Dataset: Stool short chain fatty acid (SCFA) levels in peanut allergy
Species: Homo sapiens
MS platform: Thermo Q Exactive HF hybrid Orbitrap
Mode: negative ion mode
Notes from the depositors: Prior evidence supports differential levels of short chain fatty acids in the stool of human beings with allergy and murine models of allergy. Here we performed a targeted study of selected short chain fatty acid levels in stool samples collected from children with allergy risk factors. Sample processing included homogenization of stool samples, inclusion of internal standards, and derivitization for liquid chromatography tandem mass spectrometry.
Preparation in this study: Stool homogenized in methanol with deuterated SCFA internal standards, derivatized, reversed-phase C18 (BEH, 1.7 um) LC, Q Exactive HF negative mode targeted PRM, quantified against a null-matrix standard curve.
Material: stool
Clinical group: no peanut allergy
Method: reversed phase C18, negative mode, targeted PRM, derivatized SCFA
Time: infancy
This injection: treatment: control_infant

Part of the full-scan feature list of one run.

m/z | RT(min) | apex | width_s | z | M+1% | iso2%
156.986 | 4.02 | 1.3e4 | 3 | - | - | -
203.103 | 4.02 | 1.1e4 | 2 | - | - | -
212.097 | 4.02 | 1.2e4 | 1 | - | - | -
163.014 | 4.02 | 9.1e3 | 1 | - | - | -
187.050 | 4.03 | 1.0e4 | 2 | - | - | -
199.886 | 4.04 | 1.8e4 | 4 | - | - | -
343.893 | 4.05 | 2.9e4 | 6 | - | - | -
386.841 | 4.05 | 2.7e4 | 2 | - | - | -
232.763 | 4.05 | 2.5e4 | 2 | - | - | -
376.851 | 4.05 | 2.3e4 | 2 | - | - | -
408.823 | 4.05 | 2.2e4 | 3 | - | - | -
186.865 | 4.05 | 2.1e4 | 2 | - | - | -
417.854 | 4.05 | 2.0e4 | 2 | - | - | -
298.835 | 4.05 | 1.9e4 | 3 | - | - | -
327.907 | 4.05 | 1.8e4 | 3 | - | - | -
462.805 | 4.05 | 1.7e4 | 3 | - | - | -
412.853 | 4.05 | 1.6e4 | 2 | - | - | -
254.843 | 4.05 | 1.3e4 | 2 | - | - | -
376.885 | 4.05 | 1.2e4 | 3 | - | - | -
348.812 | 4.05 | 2.9e4 | 2 | - | - | -
305.860 | 4.05 | 2.8e4 | 4 | - | - | -
280.824 | 4.05 | 2.7e4 | 2 | - | - | -
237.887 | 4.05 | 2.5e4 | 9 | - | - | -
326.830 | 4.05 | 2.4e4 | 3 | - | - | -
426.828 | 4.05 | 2.2e4 | 2 | - | - | -
194.905 | 4.05 | 2.0e4 | 2 | - | - | -
181.899 | 4.05 | 1.9e4 | 7 | - | - | -
217.853 | 4.05 | 1.8e4 | 2 | - | - | -
349.867 | 4.05 | 1.8e4 | 2 | - | - | -
288.858 | 4.05 | 1.7e4 | 2 | - | - | -
242.890 | 4.05 | 1.7e4 | 2 | - | - | -
408.841 | 4.05 | 1.4e4 | 2 | - | - | -
453.821 | 4.05 | 1.3e4 | 3 | - | - | -
314.874 | 4.06 | 2.9e4 | 4 | - | - | -
339.911 | 4.06 | 2.8e4 | 5 | - | - | -
474.833 | 4.06 | 2.8e4 | 3 | - | - | -
340.854 | 4.06 | 2.8e4 | 4 | - | - | -
229.937 | 4.06 | 2.7e4 | 10 | - | - | -
365.814 | 4.06 | 2.3e4 | 4 | - | - | -
224.861 | 4.06 | 2.3e4 | 4 | - | - | -
223.899 | 4.06 | 2.3e4 | 7 | - | - | -
251.822 | 4.06 | 1.9e4 | 5 | - | - | -
332.859 | 4.06 | 1.9e4 | 4 | - | - | -
259.855 | 4.06 | 1.6e4 | 3 | - | - | -
385.833 | 4.06 | 1.6e4 | 3 | - | - | -
335.861 | 4.06 | 1.6e4 | 2 | - | - | -
208.824 | 4.06 | 1.5e4 | 3 | - | - | -
236.857 | 4.06 | 1.5e4 | 3 | - | - | -
388.800 | 4.06 | 1.3e4 | 5 | - | - | -
233.855 | 4.06 | 1.3e4 | 2 | - | - | -
437.813 | 4.06 | 1.3e4 | 2 | - | - | -
168.835 | 4.06 | 1.2e4 | 5 | - | - | -
357.838 | 4.06 | 1.2e4 | 3 | - | - | -
438.856 | 4.06 | 1.1e4 | 3 | - | - | -
264.859 | 4.07 | 3.0e4 | 3 | - | - | -
259.816 | 4.07 | 2.7e4 | 16 | - | - | -
323.872 | 4.07 | 2.2e4 | 5 | - | - | -
379.820 | 4.07 | 2.2e4 | 3 | - | - | -
244.900 | 4.07 | 2.2e4 | 8 | - | - | -
219.845 | 4.07 | 2.2e4 | 14 | - | - | -
150.933 | 4.07 | 2.1e4 | 5 | - | - | -
268.868 | 4.07 | 2.0e4 | 6 | - | - | -
311.833 | 4.07 | 2.0e4 | 7 | - | - | -
312.858 | 4.07 | 2.0e4 | 11 | - | - | -
181.931 | 4.07 | 1.8e4 | 27 | - | - | -
170.832 | 4.07 | 1.8e4 | 17 | - | - | -
325.844 | 4.07 | 1.8e4 | 5 | - | - | -
220.848 | 4.07 | 1.8e4 | 3 | - | - | -
397.825 | 4.07 | 1.8e4 | 3 | - | - | -
200.880 | 4.07 | 1.6e4 | 7 | - | - | -
161.912 | 4.07 | 1.6e4 | 3 | - | - | -
182.920 | 4.07 | 1.5e4 | 5 | - | - | -
305.885 | 4.07 | 1.5e4 | 10 | - | - | -
175.886 | 4.07 | 1.5e4 | 3 | - | - | -
262.851 | 4.07 | 1.5e4 | 5 | - | - | -
342.855 | 4.08 | 2.7e4 | 4 | - | - | -
264.909 | 4.08 | 2.3e4 | 7 | - | - | -
174.925 | 4.08 | 2.2e4 | 5 | - | - | -
366.869 | 4.08 | 2.1e4 | 11 | - | - | -
253.860 | 4.08 | 2.0e4 | 9 | - | - | -
333.894 | 4.08 | 1.9e4 | 9 | - | - | -
226.900 | 4.08 | 1.5e4 | 8 | - | - | -
158.892 | 4.08 | 1.4e4 | 24 | - | - | -
174.867 | 4.08 | 1.3e4 | 4 | - | - | -
235.908 | 4.08 | 1.3e4 | 3 | - | - | -
305.875 | 4.08 | 1.3e4 | 6 | - | - | -
198.921 | 4.08 | 1.2e4 | 4 | - | - | -
242.874 | 4.09 | 2.5e4 | 7 | - | - | -
211.914 | 4.09 | 2.5e4 | 8 | - | - | -
379.839 | 4.09 | 2.4e4 | 7 | - | - | -
193.926 | 4.09 | 2.2e4 | 10 | - | - | -
251.863 | 4.09 | 2.2e4 | 12 | - | - | -
186.892 | 4.09 | 2.0e4 | 7 | - | - | -
152.924 | 4.09 | 1.7e4 | 24 | - | - | -
346.867 | 4.09 | 1.7e4 | 7 | - | - | -
301.823 | 4.09 | 1.5e4 | 3 | - | - | -
408.847 | 4.09 | 1.4e4 | 3 | - | - | -
458.861 | 4.09 | 2.7e4 | 5 | - | - | -
254.880 | 4.09 | 2.0e4 | 9 | - | - | -
172.870 | 4.09 | 1.8e4 | 11 | - | - | -
271.924 | 4.09 | 1.4e4 | 4 | - | - | -
204.936 | 4.09 | 1.4e4 | 10 | - | - | -
195.924 | 4.09 | 1.3e4 | 5 | - | - | -
213.896 | 4.09 | 1.0e4 | 5 | - | - | -
193.931 | 4.09 | 2.8e4 | 8 | - | - | -
266.872 | 4.09 | 2.4e4 | 10 | - | - | -
334.869 | 4.09 | 1.8e4 | 9 | - | - | -
164.896 | 4.09 | 1.8e4 | 6 | - | - | -
281.914 | 4.09 | 1.5e4 | 6 | - | - | -
305.917 | 4.09 | 1.4e4 | 46 | - | - | -
209.935 | 4.10 | 2.8e4 | 22 | - | - | -
266.882 | 4.10 | 2.2e4 | 9 | - | - | -
357.857 | 4.10 | 1.8e4 | 11 | - | - | -
447.826 | 4.10 | 1.6e4 | 4 | - | - | -
240.858 | 4.10 | 1.4e4 | 3 | - | - | -
460.856 | 4.10 | 1.3e4 | 11 | - | - | -
418.845 | 4.10 | 1.2e4 | 8 | - | - | -
184.896 | 4.10 | 2.9e4 | 7 | - | - | -
367.906 | 4.10 | 2.7e4 | 11 | - | - | -
299.827 | 4.10 | 2.5e4 | 6 | - | - | -
320.870 | 4.10 | 2.5e4 | 12 | - | - | -
155.864 | 4.10 | 2.0e4 | 5 | - | - | -
369.811 | 4.10 | 1.6e4 | 4 | - | - | -
273.923 | 4.10 | 1.5e4 | 24 | - | - | -
319.809 | 4.10 | 1.4e4 | 3 | - | - | -
188.865 | 4.10 | 1.2e4 | 4 | - | - | -
199.889 | 4.10 | 1.1e4 | 2 | - | - | -
398.886 | 4.11 | 2.6e4 | 12 | - | - | -
231.863 | 4.11 | 2.6e4 | 21 | - | - | -
153.867 | 4.11 | 2.5e4 | 6 | - | - | -
211.830 | 4.11 | 2.3e4 | 15 | - | - | -
235.990 | 4.11 | 1.9e4 | 37 | - | - | -
484.834 | 4.11 | 1.4e4 | 2 | - | - | -
387.833 | 4.11 | 1.3e4 | 6 | - | - | -
188.856 | 4.11 | 1.3e4 | 2 | - | - | -
492.805 | 4.11 | 1.2e4 | 7 | - | - | -
291.874 | 4.12 | 2.2e4 | 29 | - | - | -
190.887 | 4.12 | 2.2e4 | 26 | - | - | -
240.062 | 4.12 | 2.0e4 | 5 | - | - | -
321.942 | 4.12 | 1.8e4 | 22 | - | - | -
195.906 | 4.12 | 1.7e4 | 13 | - | - | -
279.901 | 4.12 | 1.7e4 | 6 | - | - | -
282.949 | 4.12 | 1.6e4 | 25 | - | - | -
219.949 | 4.12 | 1.4e4 | 4 | - | - | -
319.889 | 4.12 | 1.3e4 | 14 | - | - | -
329.907 | 4.12 | 1.1e4 | 6 | - | - | -
179.841 | 4.12 | 2.8e4 | 20 | - | - | -
307.890 | 4.12 | 2.7e4 | 26 | - | - | -
386.862 | 4.12 | 2.3e4 | 12 | - | - | -
325.906 | 4.12 | 2.3e4 | 12 | - | - | -
279.954 | 4.12 | 1.8e4 | 39 | - | - | -
269.906 | 4.12 | 1.7e4 | 18 | - | - | -
161.893 | 4.12 | 1.7e4 | 11 | - | - | -
231.853 | 4.12 | 1.6e4 | 28 | - | - | -
388.858 | 4.12 | 1.6e4 | 8 | - | - | -
169.906 | 4.12 | 1.6e4 | 20 | - | - | -
278.853 | 4.12 | 1.5e4 | 6 | - | - | -
248.921 | 4.12 | 1.5e4 | 9 | - | - | -
326.879 | 4.12 | 1.4e4 | 33 | - | - | -
180.911 | 4.12 | 1.4e4 | 72 | - | - | -
221.842 | 4.12 | 1.4e4 | 37 | - | - | -
201.801 | 4.12 | 1.4e4 | 14 | - | - | -
355.855 | 4.12 | 1.3e4 | 5 | - | - | -
308.890 | 4.12 | 1.3e4 | 5 | - | - | -
334.860 | 4.12 | 1.2e4 | 14 | - | - | -
464.878 | 4.12 | 2.4e4 | 8 | - | - | -
339.911 | 4.12 | 2.3e4 | 5 | - | - | -
430.861 | 4.12 | 1.7e4 | 19 | - | - | -
414.789 | 4.12 | 1.2e4 | 3 | - | - | -
161.849 | 4.12 | 1.1e4 | 8 | - | - | -
179.902 | 4.13 | 2.9e4 | 11 | - | - | -
321.903 | 4.13 | 2.6e4 | 39 | - | - | -
352.872 | 4.13 | 2.5e4 | 17 | - | - | -
337.889 | 4.13 | 2.5e4 | 14 | - | - | -
306.858 | 4.13 | 1.8e4 | 14 | - | - | -
344.821 | 4.13 | 1.3e4 | 10 | - | - | -
392.869 | 4.13 | 2.4e4 | 13 | - | - | -
163.940 | 4.13 | 2.0e4 | 17 | - | - | -
420.859 | 4.13 | 2.0e4 | 14 | - | - | -
345.893 | 4.13 | 1.5e4 | 15 | - | - | -
237.897 | 4.14 | 2.5e4 | 2 | - | - | -
399.919 | 4.14 | 2.3e4 | 26 | - | - | -
367.815 | 4.14 | 1.7e4 | 7 | - | - | -
247.884 | 4.14 | 1.6e4 | 16 | - | - | -
206.839 | 4.14 | 1.5e4 | 30 | - | - | -
185.081 | 4.14 | 1.3e4 | 2 | - | - | -
199.920 | 4.14 | 1.2e4 | 4 | - | - | -
189.920 | 4.14 | 1.1e4 | 3 | - | - | -
287.905 | 4.14 | 1.9e4 | 29 | - | - | -
426.806 | 4.14 | 1.6e4 | 23 | - | - | -
333.877 | 4.14 | 1.5e4 | 10 | - | - | -
282.953 | 4.14 | 1.4e4 | 8 | - | - | -
355.893 | 4.14 | 1.3e4 | 3 | - | - | -
327.859 | 4.14 | 1.3e4 | 4 | - | - | -
240.924 | 4.14 | 9.1e3 | 2 | - | - | -
299.990 | 4.15 | 2.2e4 | 5 | - | - | -
320.903 | 4.15 | 2.2e4 | 60 | - | - | -
200.940 | 4.15 | 1.3e4 | 5 | - | - | -
438.873 | 4.15 | 9.1e3 | 2 | - | - | -
410.812 | 4.15 | 2.7e4 | 21 | - | - | -
235.860 | 4.15 | 1.4e4 | 10 | - | - | -
417.925 | 4.15 | 1.3e4 | 9 | - | - | -
327.973 | 4.16 | 2.4e4 | 27 | - | - | -
282.879 | 4.16 | 1.5e4 | 22 | - | - | -
186.113 | 4.16 | 1.4e4 | 6 | - | - | -
164.835 | 4.16 | 9.1e3 | 1 | - | - | -
167.836 | 4.17 | 2.7e4 | 39 | - | - | -
223.902 | 4.17 | 2.4e4 | 11 | - | - | -
325.862 | 4.17 | 2.1e4 | 26 | - | - | -
213.887 | 4.17 | 1.9e4 | 18 | - | - | -
393.849 | 4.17 | 1.2e4 | 4 | - | - | -
159.101 | 4.17 | 1.2e4 | 11 | - | - | -
283.913 | 4.17 | 2.6e4 | 62 | - | - | -
286.908 | 4.17 | 2.1e4 | 32 | - | - | -
291.865 | 4.17 | 2.1e4 | 22 | - | - | -
164.894 | 4.17 | 1.8e4 | 14 | - | - | -
233.006 | 4.17 | 1.6e4 | 6 | - | - | -
405.876 | 4.17 | 1.6e4 | 5 | - | - | -
369.860 | 4.17 | 1.6e4 | 28 | - | - | -
243.926 | 4.17 | 1.2e4 | 2 | - | - | -
223.091 | 4.17 | 1.1e4 | 4 | - | - | -
237.897 | 4.17 | 2.0e4 | 3 | - | - | -
295.881 | 4.17 | 1.6e4 | 44 | - | - | -
249.918 | 4.17 | 1.4e4 | 58 | - | - | -
299.841 | 4.18 | 1.8e4 | 13 | - | - | -
255.861 | 4.18 | 1.1e4 | 6 | - | - | -
284.906 | 4.18 | 1.1e4 | 3 | - | - | -
403.878 | 4.18 | 1.9e4 | 22 | - | - | -
310.887 | 4.18 | 1.5e4 | 3 | - | - | -
365.849 | 4.18 | 1.4e4 | 18 | - | - | -
301.934 | 4.18 | 1.4e4 | 32 | - | - | -
169.050 | 4.18 | 1.2e4 | 3 | - | - | -
200.880 | 4.18 | 1.1e4 | 1 | - | - | -
265.910 | 4.19 | 2.3e4 | 13 | - | - | -
224.882 | 4.19 | 1.7e4 | 84 | - | - | -
227.966 | 4.19 | 1.5e4 | 5 | - | - | -
185.081 | 4.19 | 1.4e4 | 29 | - | - | -
164.045 | 4.19 | 1.3e4 | 35 | - | - | -
387.875 | 4.19 | 1.1e4 | 10 | - | - | -
445.854 | 4.19 | 1.1e4 | 1 | - | - | -
214.144 | 4.19 | 1.0e4 | 2 | - | - | -
365.888 | 4.19 | 2.8e4 | 18 | - | - | -
259.909 | 4.19 | 1.8e4 | 19 | - | - | -
244.960 | 4.19 | 1.5e4 | 65 | - | - | -
231.871 | 4.19 | 1.4e4 | 34 | - | - | -
414.789 | 4.19 | 1.1e4 | 3 | - | - | -
268.920 | 4.19 | 9.7e3 | 4 | - | - | -
299.850 | 4.20 | 1.8e4 | 28 | - | - | -
323.900 | 4.20 | 1.6e4 | 25 | - | - | -
196.945 | 4.20 | 1.3e4 | 7 | - | - | -
287.916 | 4.20 | 1.2e4 | 10 | - | - | -
346.801 | 4.20 | 1.0e4 | 2 | - | - | -
267.887 | 4.20 | 2.4e4 | 27 | - | - | -
363.869 | 4.20 | 2.2e4 | 38 | - | - | -
359.852 | 4.20 | 1.8e4 | 27 | - | - | -
237.897 | 4.21 | 1.8e4 | 1 | - | - | -
171.940 | 4.21 | 1.4e4 | 61 | - | - | -
216.888 | 4.21 | 1.4e4 | 46 | - | - | -
266.994 | 4.21 | 1.0e4 | 4 | - | - | -
204.956 | 4.21 | 1.0e4 | 2 | - | - | -
226.899 | 4.21 | 1.4e4 | 6 | - | - | -
367.814 | 4.21 | 1.2e4 | 2 | - | - | -
411.893 | 4.22 | 2.2e4 | 23 | - | - | -
383.851 | 4.22 | 2.1e4 | 10 | - | - | -
437.848 | 4.22 | 1.8e4 | 20 | - | - | -
171.019 | 4.22 | 1.5e4 | 12 | - | - | -
323.110 | 4.22 | 1.2e4 | 3 | - | - | -
163.846 | 4.22 | 1.2e4 | 3 | - | - | -
332.921 | 4.22 | 1.3e4 | 8 | - | - | -
180.930 | 4.22 | 1.2e4 | 8 | - | - | -
360.857 | 4.22 | 1.2e4 | 12 | - | - | -
189.920 | 4.22 | 1.1e4 | 6 | - | - | -
429.859 | 4.23 | 2.7e4 | 54 | - | - | -
345.864 | 4.23 | 1.6e4 | 31 | - | - | -
154.945 | 4.23 | 1.4e4 | 59 | - | - | -
191.931 | 4.23 | 9.3e3 | 5 | - | - | -
242.887 | 4.23 | 1.6e4 | 24 | - | - | -
492.805 | 4.23 | 9.3e3 | 4 | - | - | -
237.897 | 4.24 | 1.9e4 | 3 | - | - | -
235.862 | 4.24 | 1.6e4 | 6 | - | - | -
377.857 | 4.25 | 1.6e4 | 24 | - | - | -
207.877 | 4.25 | 1.2e4 | 4 | - | - | -
186.113 | 4.25 | 1.1e4 | 7 | - | - | -
214.892 | 4.25 | 1.0e4 | 3 | - | - | -
349.842 | 4.25 | 8.7e3 | 3 | - | - | -
166.942 | 4.25 | 1.4e4 | 49 | - | - | -
443.865 | 4.26 | 2.9e4 | 34 | - | - | -
320.136 | 4.26 | 2.4e4 | 5 | - | - | -
308.890 | 4.26 | 1.1e4 | 2 | - | - | -
216.869 | 4.26 | 1.1e4 | 4 | - | - | -
255.033 | 4.26 | 1.6e4 | 57 | - | - | -
355.893 | 4.26 | 1.1e4 | 6 | - | - | -
310.887 | 4.26 | 9.6e3 | 4 | - | - | -
411.854 | 4.27 | 1.8e4 | 30 | - | - | -
161.893 | 4.27 | 1.0e4 | 3 | - | - | -
255.950 | 4.27 | 8.5e3 | 3 | - | - | -
237.897 | 4.27 | 1.5e4 | 3 | - | - | -
345.901 | 4.27 | 1.4e4 | 25 | - | - | -
204.956 | 4.27 | 1.3e4 | 19 | - | - | -
187.097 | 4.27 | 1.0e4 | 4 | - | - | -
169.832 | 4.28 | 2.1e4 | 37 | - | - | -
292.870 | 4.28 | 1.9e4 | 73 | - | - | -
226.900 | 4.28 | 1.4e4 | 6 | - | - | -
267.923 | 4.28 | 1.2e4 | 4 | - | - | -
340.877 | 4.28 | 1.1e4 | 5 | - | - | -
240.924 | 4.28 | 1.0e4 | 5 | - | - | -
186.892 | 4.28 | 9.2e3 | 2 | - | - | -
290.903 | 4.28 | 2.4e4 | 82 | - | - | -
171.026 | 4.28 | 1.9e4 | 61 | - | - | -
418.845 | 4.28 | 9.5e3 | 3 | - | - | -
333.838 | 4.28 | 8.3e3 | 2 | - | - | -
222.905 | 4.29 | 2.3e4 | 14 | - | - | -
445.854 | 4.29 | 9.8e3 | 2 | - | - | -
154.995 | 4.29 | 1.6e4 | 48 | - | - | -
195.906 | 4.29 | 1.3e4 | 25 | - | - | -
266.994 | 4.29 | 9.9e3 | 2 | - | - | -
243.926 | 4.30 | 1.1e4 | 5 | - | - | -
288.953 | 4.30 | 9.8e3 | 7 | - | - | -
353.857 | 4.30 | 8.0e3 | 2 | - | - | -
384.893 | 4.30 | 1.0e4 | 2 | - | - | -
243.955 | 4.30 | 9.3e3 | 3 | - | - | -
272.880 | 4.31 | 1.4e4 | 36 | - | - | -
159.084 | 4.31 | 9.7e3 | 9 | - | - | -
405.876 | 4.31 | 1.2e4 | 5 | - | - | -
281.854 | 4.31 | 1.2e4 | 12 | - | - | -
191.930 | 4.31 | 8.3e3 | 2 | - | - | -
215.926 | 4.31 | 2.6e4 | 65 | - | - | -
388.891 | 4.31 | 2.2e4 | 42 | - | - | -
389.891 | 4.31 | 1.4e4 | 32 | - | - | -
334.869 | 4.31 | 1.2e4 | 4 | - | - | -
174.914 | 4.31 | 1.2e4 | 3 | - | - | -
327.859 | 4.31 | 1.0e4 | 6 | - | - | -
187.060 | 4.31 | 1.0e4 | 2 | - | - | -
168.947 | 4.31 | 9.6e3 | 15 | - | - | -
417.924 | 4.32 | 1.2e4 | 14 | - | - | -
373.905 | 4.32 | 1.1e4 | 4 | - | - | -
201.076 | 4.32 | 1.0e4 | 3 | - | - | -
390.901 | 4.32 | 8.9e3 | 7 | - | - | -
282.953 | 4.32 | 1.3e4 | 25 | - | - | -
250.915 | 4.32 | 1.0e4 | 12 | - | - | -
284.886 | 4.33 | 1.8e4 | 14 | - | - | -
237.897 | 4.33 | 1.4e4 | 3 | - | - | -
359.862 | 4.33 | 1.1e4 | 9 | - | - | -
224.902 | 4.33 | 8.4e3 | 2 | - | - | -
233.946 | 4.33 | 2.9e4 | 40 | - | - | -
218.982 | 4.33 | 2.3e4 | 83 | - | - | -
223.901 | 4.33 | 2.3e4 | 29 | - | - | -
168.835 | 4.33 | 1.2e4 | 4 | - | - | -
168.919 | 4.33 | 9.5e3 | 3 | - | - | -
151.039 | 4.33 | 8.4e3 | 4 | - | - | -
226.899 | 4.34 | 1.2e4 | 5 | - | - | -
214.144 | 4.34 | 9.7e3 | 9 | - | - | -
312.858 | 4.34 | 1.1e4 | 2 | - | - | -
356.924 | 4.34 | 9.9e3 | 10 | - | - | -
344.821 | 4.34 | 9.4e3 | 2 | - | - | -
387.875 | 4.34 | 9.1e3 | 2 | - | - | -
272.898 | 4.35 | 1.3e4 | 2 | - | - | -
255.861 | 4.35 | 9.1e3 | 7 | - | - | -
204.966 | 4.35 | 8.4e3 | 2 | - | - | -
186.113 | 4.35 | 1.3e4 | 35 | - | - | -
340.877 | 4.35 | 9.2e3 | 8 | - | - | -
222.919 | 4.35 | 8.9e3 | 3 | - | - | -
284.089 | 4.35 | 8.6e3 | 2 | - | - | -
255.950 | 4.35 | 8.0e3 | 3 | - | - | -
220.923 | 4.36 | 1.3e4 | 7 | - | - | -
284.916 | 4.36 | 1.0e4 | 29 | - | - | -
162.907 | 4.36 | 1.0e4 | 2 | - | - | -
161.849 | 4.36 | 9.5e3 | 2 | - | - | -
342.947 | 4.36 | 9.5e3 | 4 | - | - | -
319.889 | 4.36 | 9.3e3 | 2 | - | - | -
286.912 | 4.36 | 9.1e3 | 6 | - | - | -
216.869 | 4.36 | 8.9e3 | 4 | - | - | -
176.883 | 4.36 | 8.0e3 | 2 | - | - | -
358.860 | 4.36 | 1.2e4 | 13 | - | - | -
314.873 | 4.36 | 9.7e3 | 2 | - | - | -
282.936 | 4.36 | 1.3e4 | 12 | - | - | -
376.903 | 4.36 | 1.2e4 | 6 | - | - | -
288.914 | 4.36 | 1.0e4 | 2 | - | - | -
163.846 | 4.36 | 1.0e4 | 4 | - | - | -
384.874 | 4.36 | 8.7e3 | 4 | - | - | -
322.904 | 4.37 | 2.4e4 | 33 | - | - | -
238.889 | 4.37 | 1.8e4 | 76 | - | - | -
264.928 | 4.37 | 1.6e4 | 59 | - | - | -
369.905 | 4.37 | 1.6e4 | 53 | - | - | -
212.886 | 4.37 | 1.4e4 | 46 | - | - | -
492.805 | 4.37 | 1.0e4 | 4 | - | - | -
373.905 | 4.37 | 9.6e3 | 6 | - | - | -
384.862 | 4.37 | 9.4e3 | 5 | - | - | -
349.842 | 4.37 | 9.2e3 | 3 | - | - | -
345.893 | 4.37 | 8.4e3 | 3 | - | - | -
312.875 | 4.37 | 8.4e3 | 2 | - | - | -
283.946 | 4.37 | 1.1e4 | 5 | - | - | -
240.886 | 4.37 | 8.5e3 | 6 | - | - | -
265.030 | 4.38 | 2.1e4 | 53 | - | - | -
183.026 | 4.38 | 1.8e4 | 43 | - | - | -
185.042 | 4.38 | 1.5e4 | 51 | - | - | -
423.842 | 4.38 | 1.2e4 | 13 | - | - | -
199.002 | 4.38 | 9.1e3 | 2 | - | - | -
351.901 | 4.38 | 1.8e4 | 54 | - | - | -
216.909 | 4.38 | 1.5e4 | 21 | - | - | -
